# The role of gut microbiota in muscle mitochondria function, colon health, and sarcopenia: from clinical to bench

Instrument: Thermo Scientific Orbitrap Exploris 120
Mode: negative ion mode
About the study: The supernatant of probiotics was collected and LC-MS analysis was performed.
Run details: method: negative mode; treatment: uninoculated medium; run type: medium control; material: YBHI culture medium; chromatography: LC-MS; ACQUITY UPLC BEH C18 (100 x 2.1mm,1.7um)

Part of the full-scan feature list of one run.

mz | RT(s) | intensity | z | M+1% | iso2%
275.1 | 230 | 2.5e6 | - | - | -
302.1 | 230 | 2.3e6 | - | - | -
505.2 | 230 | 2.3e6 | 1 | 20 | -
143.0 | 230 | 2.2e6 | 1 | 12 | -
263.1 | 230 | 2.1e6 | - | - | -
727.3 | 230 | 1.5e6 | 1 | 43 | -
281.1 | 230 | 1.5e6 | - | - | -
287.6 | 230 | 1.4e6 | - | - | -
411.2 | 230 | 1.3e6 | - | - | -
119.0 | 230 | 1.2e6 | - | - | -
526.8 | 230 | 9.9e5 | - | - | -
669.3 | 230 | 9.8e5 | - | - | -
744.3 | 230 | 9.7e5 | 1 | 46 | -
276.1 | 230 | 9.6e5 | - | - | -
387.1 | 230 | 9.5e5 | - | - | -
75.9 | 230 | 9.0e5 | - | - | -
504.2 | 230 | 8.1e5 | - | - | -
173.1 | 230 | 8.0e5 | - | - | -
645.3 | 230 | 7.4e5 | 1 | 30 | -
823.4 | 230 | 7.4e5 | 1 | 40 | -
377.1 | 230 | 7.0e5 | - | - | -
527.3 | 230 | 6.7e5 | - | - | -
323.1 | 230 | 6.5e5 | - | - | -
497.2 | 230 | 6.2e5 | - | - | -
537.2 | 230 | 5.5e5 | - | - | -
85.0 | 230 | 5.3e5 | - | - | -
75.0 | 230 | 5.2e5 | - | - | -
649.3 | 230 | 5.0e5 | - | - | -
411.7 | 230 | 4.9e5 | - | - | -
278.6 | 230 | 4.6e5 | - | - | -
498.3 | 230 | 4.2e5 | - | - | -
700.3 | 230 | 4.2e5 | - | - | -
125.0 | 230 | 3.7e5 | - | - | -
687.3 | 230 | 3.6e5 | - | - | -
172.1 | 230 | 3.4e5 | - | - | -
615.3 | 230 | 2.9e5 | - | - | -
1054.5 | 230 | 2.5e5 | - | - | -
249.1 | 230 | 2.4e5 | - | - | -
608.2 | 230 | 1.6e5 | - | - | -
160.0 | 230 | 1.5e6 | - | - | -
